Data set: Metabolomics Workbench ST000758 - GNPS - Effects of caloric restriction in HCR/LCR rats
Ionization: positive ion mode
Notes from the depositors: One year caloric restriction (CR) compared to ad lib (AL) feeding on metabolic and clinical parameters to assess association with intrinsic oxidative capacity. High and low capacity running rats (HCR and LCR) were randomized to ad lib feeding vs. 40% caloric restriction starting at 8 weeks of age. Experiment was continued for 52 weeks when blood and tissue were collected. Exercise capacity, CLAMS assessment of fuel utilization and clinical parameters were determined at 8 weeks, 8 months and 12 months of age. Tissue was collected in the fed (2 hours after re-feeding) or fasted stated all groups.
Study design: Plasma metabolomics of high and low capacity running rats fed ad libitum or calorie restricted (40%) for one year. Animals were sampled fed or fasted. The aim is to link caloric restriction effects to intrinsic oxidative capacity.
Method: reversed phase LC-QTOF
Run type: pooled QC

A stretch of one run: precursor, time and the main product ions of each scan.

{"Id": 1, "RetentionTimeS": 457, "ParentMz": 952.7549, "MZ": [337.274,369.359,545.444,573.486,575.503,580.539,597.486,599.504,601.518,617.458,617.504,619.458,643.460,881.705,899.713,917.719,934.701,935.745], "y": [1.9,1.7,1.4,4.7,2.5,1.5,2.4,4.3,1.5,2.2,1.6,2.2,3.4,3.3,100.0,11.1,2.2,2.0]}

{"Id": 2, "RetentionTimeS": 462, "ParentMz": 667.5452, "MZ": [135.115,149.132,161.131,175.145,203.177,215.181,229.196,243.218,259.237,299.200,367.334,369.350,498.272,611.416,649.613,649.634,665.488,667.542], "y": [2.0,2.1,4.3,1.5,2.1,2.3,1.6,4.8,1.6,5.3,4.6,46.4,3.0,1.9,2.2,2.5,1.5,100.0]}

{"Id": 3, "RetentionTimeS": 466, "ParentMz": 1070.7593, "MZ": [184.075,350.339,369.349,495.279,544.346,544.477,551.328,607.385,663.452,680.476,813.689,1010.637,1017.797,1053.749], "y": [1.3,2.4,3.8,1.1,1.6,1.7,2.9,11.1,100.0,28.6,5.7,6.3,2.2,1.3]}

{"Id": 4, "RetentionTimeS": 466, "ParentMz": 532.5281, "MZ": [55.022,89.006,89.061,115.022,133.082,143.016,151.096,161.027,319.287,329.216,333.299,347.230,347.311,347.322,413.288,515.412,515.518,532.530], "y": [2.4,1.9,6.2,2.1,2.4,25.4,46.3,3.8,3.3,30.8,7.4,1.3,1.4,2.3,2.4,79.5,4.4,100.0]}

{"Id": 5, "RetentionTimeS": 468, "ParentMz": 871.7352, "MZ": [184.072,369.349,652.606,767.577,811.663,812.566,813.682,853.655,854.660], "y": [13.8,1.1,1.7,1.2,3.9,1.0,100.0,1.2,1.5]}

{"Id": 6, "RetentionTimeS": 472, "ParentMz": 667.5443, "MZ": [135.115,147.117,149.135,161.135,175.151,189.165,203.178,203.183,217.198,243.209,247.243,257.231,299.195,312.297,313.279,367.341,369.352,667.540], "y": [2.7,2.3,1.5,4.2,2.4,1.2,1.4,2.4,2.1,3.1,2.7,2.0,5.0,2.2,1.7,2.9,53.7,100.0]}

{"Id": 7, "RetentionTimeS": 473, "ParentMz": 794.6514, "MZ": [184.073,186.082,265.267,367.341,369.352,435.307,437.327,493.353,520.357,521.353,577.523,601.516,699.560,717.552,735.612,759.555,759.611,777.626], "y": [11.7,5.8,6.5,7.3,33.6,28.9,17.6,5.7,8.0,8.2,36.4,100.0,10.5,16.4,9.9,7.0,47.7,9.8]}

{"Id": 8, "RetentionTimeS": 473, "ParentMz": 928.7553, "MZ": [277.218,313.279,545.435,573.486,575.497,589.480,595.472,599.504,611.467,615.500,619.470,751.578,793.652,857.700,875.712,893.721,911.731,928.753], "y": [3.3,1.7,2.6,2.7,4.1,1.8,1.8,14.7,16.0,14.5,9.0,2.3,1.7,3.3,100.0,75.5,2.4,70.1]}

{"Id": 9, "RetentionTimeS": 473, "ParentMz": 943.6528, "MZ": [219.174,320.127,346.173,362.169,564.342,574.493,575.504,576.512,608.374,632.344,782.501,799.509,890.696,890.724,908.693,908.731,926.717,943.652], "y": [88.5,7.9,6.6,11.3,22.3,6.1,9.5,15.0,6.3,9.2,7.7,40.8,6.6,9.3,20.3,9.5,14.0,100.0]}

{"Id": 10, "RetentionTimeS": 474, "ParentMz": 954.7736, "MZ": [545.430,575.490,577.513,599.502,617.513,619.461,621.486,637.470,639.492,645.485,663.495,779.602,883.710,901.725,919.732,937.739], "y": [1.2,1.5,1.3,4.6,1.1,2.3,1.4,1.0,1.3,4.4,2.1,1.0,3.9,100.0,13.4,1.9]}

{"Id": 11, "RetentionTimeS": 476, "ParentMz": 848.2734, "MZ": [184.074,223.065,281.050,297.085,299.063,341.017,355.070,359.032,369.356,371.101,429.087,445.120,491.370,503.100,519.141,790.630,831.613,848.270], "y": [3.8,2.3,4.1,2.4,2.2,7.5,25.3,1.9,2.3,32.6,15.2,18.3,3.8,2.8,6.1,5.0,2.3,100.0]}

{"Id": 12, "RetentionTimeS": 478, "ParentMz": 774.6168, "MZ": [184.074,313.276,337.268,355.073,369.351,475.354,477.356,489.055,501.359,575.504,601.519,651.144,667.171,714.544,721.542,739.580,757.594,774.617], "y": [6.0,1.5,2.8,2.3,9.7,1.9,9.6,1.3,22.6,5.5,2.1,4.4,3.1,2.2,2.2,2.1,21.4,100.0]}

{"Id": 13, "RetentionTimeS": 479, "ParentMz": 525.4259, "MZ": [141.132,147.118,161.132,175.152,184.074,233.235,271.242,369.356,508.519], "y": [8.2,9.8,5.3,1.8,9.4,2.1,2.3,100.0,39.6]}

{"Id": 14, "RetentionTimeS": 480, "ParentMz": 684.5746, "MZ": [221.086,281.049,282.284,339.296,341.018,355.067,359.029,369.350,370.351,400.997,411.312,429.089,551.502,649.537,666.594,666.637,667.469,684.571], "y": [7.1,4.0,6.2,6.9,34.6,21.7,4.8,13.7,7.5,4.8,28.9,47.1,44.3,11.1,11.4,19.4,4.8,100.0]}

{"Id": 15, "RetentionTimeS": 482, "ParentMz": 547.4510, "MZ": [81.070,89.062,147.121,151.096,152.100,175.147,175.162,179.104,219.138,259.174,271.167,287.269,334.310,348.313,369.350,491.409,530.449,547.453], "y": [4.6,4.2,3.1,26.9,5.9,2.5,2.5,2.5,2.8,15.8,3.1,2.1,2.3,8.3,28.7,5.6,4.4,100.0]}

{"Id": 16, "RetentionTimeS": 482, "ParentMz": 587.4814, "MZ": [121.102,147.120,163.151,175.143,201.165,219.135,259.242,287.280,313.274,314.275,367.334,369.351,370.355,370.380,552.504,570.428,570.497,587.478], "y": [2.2,5.1,2.1,3.1,4.3,5.2,2.1,3.4,4.7,9.8,7.0,71.9,19.4,2.9,66.9,5.6,8.0,100.0]}

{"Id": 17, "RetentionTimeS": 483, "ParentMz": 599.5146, "MZ": [59.063,59.075,231.099,369.349,599.512], "y": [13.1,2.4,12.1,5.9,100.0]}

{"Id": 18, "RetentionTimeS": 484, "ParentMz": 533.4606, "MZ": [57.073,85.102,143.017,143.118,144.021,161.028,179.107,263.165,329.215,330.221,449.403,459.150,516.419,533.457], "y": [5.0,2.3,11.6,1.9,5.0,5.5,15.3,13.9,13.8,25.1,4.7,4.1,71.9,100.0]}

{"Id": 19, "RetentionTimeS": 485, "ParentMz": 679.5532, "MZ": [59.062,88.114,203.180,243.205,247.242,261.214,275.196,277.218,293.170,293.211,311.222,367.328,369.352,370.361,383.334,619.498,643.529,661.545], "y": [6.7,13.4,7.8,9.6,8.6,4.4,5.7,5.7,3.5,16.1,22.7,15.1,100.0,14.3,18.7,6.8,3.5,40.4]}

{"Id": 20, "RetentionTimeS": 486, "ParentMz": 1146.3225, "MZ": [281.053,341.020,355.072,359.026,369.348,370.361,371.098,415.033,429.089,445.120,503.106,519.142,755.632,794.121,1086.639,1111.283,1129.736,1146.324], "y": [3.2,3.6,10.8,1.5,1.6,1.4,11.6,2.2,9.1,5.1,5.4,1.7,1.6,1.4,3.2,13.0,1.4,100.0]}

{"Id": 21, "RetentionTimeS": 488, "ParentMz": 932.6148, "MZ": [199.075,219.174,255.138,311.201,595.467,603.534,658.384,714.447,764.424,820.487,851.699,876.550,879.735,897.708,897.752,915.687,915.721,932.611], "y": [4.5,19.7,9.4,6.5,6.7,2.8,2.2,2.2,4.6,6.0,1.9,14.7,100.0,9.5,10.4,3.3,3.6,23.0]}

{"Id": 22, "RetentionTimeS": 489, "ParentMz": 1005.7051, "MZ": [199.075,219.173,255.138,311.201,367.262,423.326,658.384,714.453,764.430,820.485,876.546,932.609,952.739,970.726,970.771,988.675,988.738,1005.702], "y": [1.9,13.3,11.8,18.9,3.7,2.8,1.1,1.0,2.6,8.6,18.3,34.2,3.2,1.1,0.7,5.8,0.8,100.0]}

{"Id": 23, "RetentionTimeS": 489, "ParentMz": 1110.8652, "MZ": [161.131,233.228,243.200,299.204,317.211,335.218,367.334,369.351,391.280,535.415,535.436,685.556,703.560,719.563,720.590,728.571,1093.829,1110.858], "y": [1.6,1.4,1.8,3.7,28.7,8.3,8.3,84.4,2.7,6.3,2.8,70.2,42.8,2.6,100.0,1.4,3.7,57.6]}

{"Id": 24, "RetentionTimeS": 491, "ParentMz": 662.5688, "MZ": [135.117,189.157,203.178,269.226,275.203,287.236,293.211,341.304,361.269,369.342,370.349,379.310,602.481,627.531,645.542,645.613,660.430,662.565], "y": [1.5,1.0,2.9,5.3,1.9,9.3,1.1,47.4,5.7,1.1,4.1,1.8,1.0,50.6,37.7,1.6,1.1,100.0]}

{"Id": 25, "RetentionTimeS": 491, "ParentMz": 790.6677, "MZ": [88.113,184.073,369.349,491.371,493.388,517.388,519.399,575.504,601.517,603.533,755.611,773.624,788.133], "y": [15.1,26.9,4.1,100.0,99.5,39.0,7.5,14.1,63.6,4.1,7.5,26.4,3.4]}

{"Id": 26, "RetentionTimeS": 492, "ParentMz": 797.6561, "MZ": [184.073,333.188,369.351,370.353,437.324,438.330,517.383,541.384,575.503,601.527,603.519,603.536,604.539,701.520,702.568,709.549,762.542,762.629], "y": [11.1,5.2,24.1,8.3,17.3,25.2,3.7,6.9,7.0,4.5,5.1,16.4,100.0,4.3,4.7,5.2,15.4,33.3]}

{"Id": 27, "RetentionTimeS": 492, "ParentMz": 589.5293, "MZ": [59.063,221.112,369.346,589.527], "y": [43.9,4.2,1.6,100.0]}

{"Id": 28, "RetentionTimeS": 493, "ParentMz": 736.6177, "MZ": [135.118,147.117,161.132,175.147,243.211,257.225,287.274,315.196,333.204,351.215,369.351,370.356,383.366,577.518,603.532,683.570,701.558,719.557], "y": [1.9,2.6,3.2,2.1,2.7,1.8,1.8,2.4,6.0,13.3,100.0,3.0,29.8,4.3,2.2,7.0,12.8,19.8]}

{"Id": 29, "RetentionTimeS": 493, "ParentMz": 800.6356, "MZ": [184.073,369.357,391.280,467.351,501.355,503.374,527.370,527.389,549.493,575.500,603.530,620.644,765.588,765.637,782.683,783.611,783.703,800.642], "y": [12.5,2.6,1.3,1.4,2.6,6.9,7.8,2.0,1.7,13.9,1.4,1.7,2.5,2.9,11.0,20.8,1.4,100.0]}

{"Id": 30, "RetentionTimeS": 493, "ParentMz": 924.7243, "MZ": [467.373,493.382,533.420,547.466,573.487,575.511,577.516,589.484,597.487,627.459,629.472,633.498,871.727,889.683,889.751,907.673,907.701,924.715], "y": [4.4,4.0,5.6,2.9,3.0,3.5,12.7,3.4,7.2,7.3,9.5,3.4,11.8,5.2,3.3,3.3,6.4,100.0]}

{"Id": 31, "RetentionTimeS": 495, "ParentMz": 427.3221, "MZ": [69.068,82.064,121.101,162.945,162.959,180.958,185.121,264.271,418.322,427.328], "y": [2.5,3.6,4.4,6.3,2.5,5.3,10.8,18.6,19.3,100.0]}

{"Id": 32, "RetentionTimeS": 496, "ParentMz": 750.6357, "MZ": [147.117,161.134,243.210,301.218,319.223,369.352,383.366,395.365,397.383,451.342,477.355,565.460,603.534,615.515,697.589,715.604,733.589,750.631], "y": [1.9,2.4,1.6,4.2,2.2,15.3,4.6,2.4,100.0,2.6,2.3,6.8,1.7,1.7,10.5,7.7,2.4,54.1]}

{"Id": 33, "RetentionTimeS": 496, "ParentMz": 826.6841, "MZ": [184.074,369.351,527.376,529.391,553.378,575.511,601.510,654.626,778.603,778.644,791.642,797.162,797.687,808.560,809.628,815.700,816.701,826.678], "y": [27.5,3.5,7.7,6.9,2.2,4.6,7.5,12.1,17.4,3.0,2.4,2.7,3.7,3.8,24.1,100.0,8.4,97.6]}

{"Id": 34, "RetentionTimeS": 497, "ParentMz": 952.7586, "MZ": [307.205,473.324,573.502,575.502,589.482,601.522,637.482,643.472,661.477,729.564,767.618,769.591,779.615,793.603,899.709,917.714,935.732,952.754], "y": [1.7,1.6,2.0,31.9,2.1,2.2,3.5,1.7,5.4,1.8,1.8,1.8,2.4,2.2,28.3,29.7,4.3,100.0]}

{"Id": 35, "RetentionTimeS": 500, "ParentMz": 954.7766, "MZ": [487.341,575.503,576.506,577.517,601.518,603.533,637.483,639.496,645.487,663.496,769.606,781.629,819.650,821.663,901.724,919.732,937.742,954.769], "y": [1.7,12.9,3.6,11.4,9.3,2.4,3.4,3.6,1.9,7.2,3.5,2.5,3.8,3.9,37.6,28.8,2.9,100.0]}

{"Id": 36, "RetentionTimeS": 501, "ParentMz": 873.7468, "MZ": [184.073,369.352,573.413,574.407,574.438,578.516,578.536,599.432,600.422,604.537,786.609,813.110,815.698,816.681,838.708,855.724,856.676,873.743], "y": [23.8,3.2,1.2,3.0,1.2,4.3,2.8,3.6,7.0,1.6,8.0,1.4,100.0,1.9,2.4,2.4,8.9,17.7]}

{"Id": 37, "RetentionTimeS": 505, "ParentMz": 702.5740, "MZ": [135.118,161.134,175.148,231.146,259.237,297.185,299.202,315.195,316.206,317.212,333.207,334.208,369.352,370.356,371.094,667.580,685.556,700.282], "y": [6.2,5.7,4.3,4.2,4.4,5.2,4.9,9.6,6.0,16.3,44.4,37.9,100.0,92.2,4.4,6.1,28.0,6.2]}

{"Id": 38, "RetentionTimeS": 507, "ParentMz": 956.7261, "MZ": [575.503,577.517,578.522,579.525,603.533,605.541,619.473,621.487,639.496,641.511,647.502,665.517,771.609,821.659,863.716,903.738,921.743,939.744], "y": [15.2,27.7,24.6,19.1,7.4,4.8,5.0,17.4,12.7,3.9,5.2,22.2,3.6,4.4,3.5,100.0,93.9,7.4]}

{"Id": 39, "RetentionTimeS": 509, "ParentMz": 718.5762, "MZ": [147.117,161.096,161.134,203.109,217.159,259.241,297.186,315.195,333.207,369.352,370.356,383.326,473.401,529.457,683.532,700.544,701.553,718.568], "y": [3.5,4.3,2.4,4.6,2.5,2.9,2.4,5.6,35.1,100.0,3.7,2.6,7.1,11.2,9.5,2.9,39.4,69.5]}

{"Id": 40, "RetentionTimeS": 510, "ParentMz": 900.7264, "MZ": [293.212,547.470,549.482,573.485,575.502,577.519,585.465,601.443,603.463,605.478,627.461,629.477,631.476,637.481,847.682,865.693,883.703,900.723], "y": [3.7,3.3,3.4,11.1,8.5,1.8,2.1,3.7,9.8,11.2,18.9,8.8,2.0,1.7,1.4,11.6,10.9,100.0]}

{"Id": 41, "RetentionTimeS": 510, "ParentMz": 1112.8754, "MZ": [301.217,319.227,367.334,369.351,370.354,391.283,535.455,537.427,669.562,686.556,687.571,705.560,705.594,721.594,722.604,1095.649,1095.706,1112.872], "y": [7.4,11.7,2.6,100.0,2.9,3.6,2.8,7.7,5.7,1.5,30.5,2.1,2.4,3.2,85.8,2.0,3.9,33.3]}

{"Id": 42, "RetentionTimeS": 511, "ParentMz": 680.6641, "MZ": [229.196,233.229,259.244,277.216,295.226,369.352,383.318,439.213,495.267,549.450,551.325,575.504,607.391,662.589,662.641,663.447,663.574,680.661], "y": [2.7,4.7,4.1,6.1,18.2,80.8,5.7,7.0,17.2,2.9,20.7,5.7,22.4,2.7,2.9,100.0,36.1,40.7]}

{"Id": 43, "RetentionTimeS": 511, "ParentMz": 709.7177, "MZ": [88.113,264.273,305.210,323.254,341.215,341.237,367.353,369.353,370.351,382.357,384.372,604.609,622.599,692.476,692.517,692.541,692.571,709.720], "y": [23.6,5.1,0.6,0.6,1.3,4.5,1.3,14.4,10.7,6.8,2.0,12.4,3.5,2.7,2.7,5.5,3.7,100.0]}

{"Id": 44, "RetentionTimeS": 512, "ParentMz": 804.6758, "MZ": [100.113,184.072,357.172,369.352,370.360,375.188,376.189,413.266,503.370,505.389,507.399,531.403,577.517,578.525,786.601,787.645,802.100,804.677], "y": [5.2,2.4,1.9,3.0,1.7,2.6,3.2,2.0,3.2,12.3,2.2,18.3,8.7,1.6,2.2,19.8,1.6,100.0]}

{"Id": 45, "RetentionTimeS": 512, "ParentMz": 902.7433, "MZ": [507.406,531.399,549.485,575.505,577.513,585.447,587.464,603.460,605.476,611.464,613.475,629.479,631.488,815.696,849.697,867.700,885.708,902.739], "y": [1.4,1.4,6.2,12.1,4.9,2.0,4.5,2.7,2.3,7.7,1.5,4.4,2.9,5.6,5.6,17.4,6.9,100.0]}

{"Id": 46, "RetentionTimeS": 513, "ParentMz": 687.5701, "MZ": [135.118,147.118,161.133,175.148,203.179,215.180,233.228,243.211,247.241,257.228,259.241,287.273,301.214,319.228,369.353,517.470,669.560,687.571], "y": [1.7,2.1,2.9,2.0,2.0,1.4,1.5,2.8,1.2,1.5,1.8,1.9,5.2,19.5,100.0,1.5,8.7,98.2]}

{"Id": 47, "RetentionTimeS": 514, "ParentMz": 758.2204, "MZ": [147.065,149.045,207.031,221.085,266.999,281.051,295.103,299.062,326.966,341.018,355.070,359.029,415.036,429.088,475.003,503.107,741.191,758.218], "y": [2.5,1.9,2.0,7.7,1.4,29.2,1.8,8.0,2.7,14.9,12.7,3.3,13.0,20.6,1.4,29.5,1.4,100.0]}

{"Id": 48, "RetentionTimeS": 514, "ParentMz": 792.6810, "MZ": [88.113,491.373,493.388,495.400,519.402,577.515,577.551,603.534,775.630,775.662,790.176,792.679], "y": [13.2,4.2,20.3,2.4,5.6,2.1,0.5,9.4,1.2,1.1,0.6,100.0]}

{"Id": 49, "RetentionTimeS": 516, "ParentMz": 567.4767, "MZ": [369.351,550.565], "y": [100.0,26.0]}

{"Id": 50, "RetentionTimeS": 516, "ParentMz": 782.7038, "MZ": [88.114,102.129,184.072,367.324,369.351,370.354,397.391,481.381,483.398,508.399,509.419,599.490,606.561,607.551,722.565,747.588,747.638,765.644], "y": [12.6,68.0,74.0,6.2,100.0,10.9,14.6,5.4,5.4,11.0,7.5,6.5,6.6,6.6,7.2,11.0,17.0,7.4]}

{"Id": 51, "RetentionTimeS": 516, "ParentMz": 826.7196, "MZ": [184.077,252.274,264.269,282.275,369.358,382.397,628.631,628.655,630.655,646.647,664.653,664.670,766.624,791.653,791.740,808.574,808.606,808.697], "y": [1.8,2.0,18.8,2.6,1.4,1.3,9.6,5.9,4.3,41.6,4.5,4.8,3.0,1.2,1.2,2.5,1.6,100.0]}

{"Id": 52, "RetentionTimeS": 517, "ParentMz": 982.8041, "MZ": [577.516,603.534,604.534,605.542,619.463,621.487,645.482,647.494,665.514,691.524,799.642,809.658,849.690,895.687,922.702,929.758,947.729,965.768], "y": [8.5,30.5,14.4,12.0,11.2,27.2,9.2,26.4,12.4,5.2,7.3,4.7,8.7,6.8,6.9,68.2,100.0,5.0]}

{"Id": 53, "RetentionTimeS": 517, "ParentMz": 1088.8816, "MZ": [161.134,243.208,277.214,295.226,367.338,369.350,370.358,371.361,663.569,681.577,697.595,698.604,893.051,1028.613,1028.682,1028.737,1070.856,1072.112], "y": [1.3,1.2,2.4,12.9,3.1,100.0,3.5,1.2,20.3,2.5,2.1,96.4,1.4,1.4,1.6,8.4,1.2,1.3]}

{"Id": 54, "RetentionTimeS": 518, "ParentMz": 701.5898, "MZ": [135.117,147.117,161.132,243.211,259.243,277.214,287.273,297.185,315.196,333.205,369.351,370.355,371.357,372.362,383.363,666.588,683.536,684.615], "y": [2.2,2.9,3.0,2.0,1.8,1.6,1.5,1.8,4.8,24.8,100.0,13.2,10.5,5.2,3.1,6.7,2.2,2.7]}

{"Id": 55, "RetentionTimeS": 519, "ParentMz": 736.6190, "MZ": [147.116,161.133,175.149,243.210,301.216,319.226,351.215,367.335,369.351,370.355,371.361,383.367,551.444,669.559,683.575,687.568,701.580,719.563], "y": [3.7,4.5,2.3,3.2,6.7,5.4,2.3,2.6,100.0,3.4,2.2,65.7,2.6,15.2,3.7,7.1,19.6,7.3]}

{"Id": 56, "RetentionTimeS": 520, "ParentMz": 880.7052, "MZ": [184.072,277.212,369.353,550.488,551.502,561.484,575.504,581.426,583.437,589.482,607.430,607.484,609.464,635.513,721.598,827.686,845.723,863.682], "y": [5.3,6.7,10.5,6.2,44.3,5.2,28.6,4.4,8.7,100.0,10.4,7.9,5.4,5.8,32.4,4.5,73.1,80.7]}

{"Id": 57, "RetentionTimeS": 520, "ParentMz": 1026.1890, "MZ": [88.114,221.083,460.949,594.941,608.998,668.944,683.001,728.921,728.945,742.970,816.995,831.046,905.064,919.123,938.751,993.131,1009.169,1026.193], "y": [1.5,2.8,1.6,2.1,3.0,2.0,2.9,3.7,2.0,4.9,9.2,5.2,30.3,2.2,1.8,35.5,13.3,100.0]}

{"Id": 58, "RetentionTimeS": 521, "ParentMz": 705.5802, "MZ": [147.115,151.109,161.133,175.147,215.179,243.210,301.218,318.217,319.228,335.219,336.222,337.234,368.339,369.352,370.354,371.361,688.576,705.574], "y": [1.8,1.1,1.5,1.2,1.0,1.8,1.8,1.0,2.8,2.4,2.0,18.2,1.0,53.9,6.0,2.1,2.1,100.0]}

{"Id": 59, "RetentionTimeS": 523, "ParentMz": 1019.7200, "MZ": [217.159,219.174,260.164,346.175,369.357,564.343,728.462,782.512,783.517,890.550,932.711,946.630,959.728,963.639,984.794,1002.740,1002.798,1016.561], "y": [16.5,43.4,4.7,21.6,3.0,100.0,3.0,72.9,30.3,2.5,2.7,52.8,5.1,3.5,3.1,3.1,3.5,3.3]}

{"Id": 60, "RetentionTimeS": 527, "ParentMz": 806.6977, "MZ": [88.113,102.129,184.073,369.354,375.181,479.373,505.385,507.402,519.407,533.425,577.520,579.531,631.554,771.654,789.633,789.665,789.695,806.695], "y": [1.9,19.1,3.1,1.8,0.8,1.9,2.9,3.9,1.3,3.5,2.5,0.7,2.5,0.9,1.1,2.9,0.7,100.0]}

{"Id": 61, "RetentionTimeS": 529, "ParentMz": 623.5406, "MZ": [88.111,135.117,147.123,149.135,161.137,179.182,187.144,215.183,229.195,243.207,257.223,287.270,369.350,370.357,563.286,563.482,606.623,623.534], "y": [3.3,4.4,2.8,5.7,4.4,3.1,4.0,5.1,2.6,2.7,5.6,3.0,100.0,3.4,4.2,15.9,27.3,65.0]}

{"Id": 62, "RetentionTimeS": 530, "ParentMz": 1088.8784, "MZ": [293.210,295.223,311.221,312.225,369.351,370.353,371.355,391.285,541.459,581.496,645.555,663.573,680.563,681.572,696.598,697.593,698.602,1088.867], "y": [4.4,3.2,5.5,3.3,100.0,20.6,7.3,2.7,2.7,2.8,2.9,10.5,6.3,6.1,5.5,8.9,72.7,32.5]}

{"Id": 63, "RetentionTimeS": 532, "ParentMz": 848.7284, "MZ": [184.075,261.220,317.238,369.351,531.439,535.471,549.448,557.450,571.466,573.484,575.476,575.496,669.557,723.355,741.351,813.688,831.677,831.719], "y": [11.6,4.3,3.5,85.1,4.9,14.5,5.6,8.7,21.5,13.1,4.0,4.3,7.6,4.0,5.7,100.0,4.3,3.9]}

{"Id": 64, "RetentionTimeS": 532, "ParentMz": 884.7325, "MZ": [184.073,277.217,285.221,547.471,549.488,567.436,569.453,573.482,575.506,587.464,593.453,595.475,611.469,613.481,621.485,849.694,867.704,884.727], "y": [2.0,4.3,2.4,10.0,24.8,2.0,3.9,21.8,4.6,15.6,4.3,3.0,2.0,18.5,2.7,57.5,58.9,100.0]}

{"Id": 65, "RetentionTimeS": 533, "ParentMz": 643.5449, "MZ": [109.101,243.208,257.208,275.202,313.267,341.304,342.311,355.264,367.326,367.339,369.349,370.348,608.566,626.555,626.577,626.594,643.549], "y": [1.3,1.2,2.3,2.3,2.5,13.1,19.1,1.5,1.2,1.4,23.8,1.9,100.0,1.5,1.5,1.5,11.5]}

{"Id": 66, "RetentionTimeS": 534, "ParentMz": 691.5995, "MZ": [88.112,135.117,147.113,175.143,187.147,293.178,295.224,369.351,370.349,397.380,518.462,547.441,547.455,564.467,673.577,674.551,674.665,691.595], "y": [3.4,1.1,1.1,3.6,3.8,7.9,15.0,10.2,1.8,44.9,6.3,6.4,2.1,7.6,9.5,4.6,16.7,100.0]}

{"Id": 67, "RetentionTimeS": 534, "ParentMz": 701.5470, "MZ": [135.117,243.211,245.233,259.243,278.222,293.205,295.223,315.194,333.204,365.311,369.350,370.354,371.359,372.367,648.581,666.592,684.607,701.543], "y": [0.9,1.1,0.8,0.9,1.1,0.8,1.2,1.9,11.8,0.8,20.0,3.9,4.5,2.5,1.6,2.5,1.5,100.0]}

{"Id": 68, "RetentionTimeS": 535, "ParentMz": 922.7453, "MZ": [369.354,515.420,561.487,578.521,585.477,587.507,590.482,607.469,616.495,617.506,619.463,625.476,763.635,887.711,887.755,905.716,905.755,922.748], "y": [1.1,2.3,16.2,1.4,1.0,1.8,1.1,1.6,1.4,1.6,1.2,1.0,1.1,16.7,4.9,3.1,2.9,100.0]}

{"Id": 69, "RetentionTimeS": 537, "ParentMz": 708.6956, "MZ": [59.063,322.236,367.335,368.337,369.347,370.357,371.356,381.355,397.382,409.330,411.342,435.353,575.498,603.536,632.637,672.625,672.664,708.695], "y": [10.6,0.7,3.3,5.4,4.8,1.3,1.8,1.6,0.9,3.0,2.1,0.9,1.2,2.8,3.6,1.3,0.8,100.0]}

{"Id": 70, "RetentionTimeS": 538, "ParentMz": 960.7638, "MZ": [285.223,309.220,337.273,339.289,370.354,599.502,613.482,621.486,623.500,625.518,643.472,645.487,663.489,907.724,925.726,942.757,943.732,960.755], "y": [1.6,1.5,2.3,1.6,1.0,21.2,1.2,5.8,12.0,7.1,1.5,4.1,1.5,1.9,53.4,1.1,3.7,100.0]}

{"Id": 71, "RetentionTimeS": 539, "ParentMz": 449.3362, "MZ": [59.062,414.279,449.333], "y": [76.5,2.7,100.0]}

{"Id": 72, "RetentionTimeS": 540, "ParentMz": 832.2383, "MZ": [147.066,221.085,266.999,281.052,295.104,299.063,341.019,355.071,359.028,400.985,415.037,429.090,489.054,503.108,577.126,815.214,829.570,832.239], "y": [1.9,12.6,3.4,21.0,3.5,5.8,8.1,59.5,2.1,3.0,10.1,14.6,2.6,15.0,7.7,4.3,2.6,100.0]}

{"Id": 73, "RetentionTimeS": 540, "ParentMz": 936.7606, "MZ": [283.206,285.222,291.211,309.221,337.272,573.487,575.502,599.501,601.518,619.474,621.487,623.502,645.486,883.721,901.726,918.740,919.727,936.755], "y": [1.5,1.8,1.2,3.9,2.1,1.7,52.5,17.2,27.9,3.7,11.6,1.6,6.6,2.3,98.1,1.6,5.0,100.0]}

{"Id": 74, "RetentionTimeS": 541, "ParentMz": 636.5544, "MZ": [161.095,203.105,217.157,219.103,259.171,261.149,275.166,276.169,369.356,473.401,487.461,517.459,529.460,545.454,546.468,601.619,618.615,636.548], "y": [22.4,22.3,4.1,8.1,4.3,6.2,9.1,11.0,3.5,38.7,3.5,2.4,100.0,32.3,10.2,3.3,2.8,18.7]}
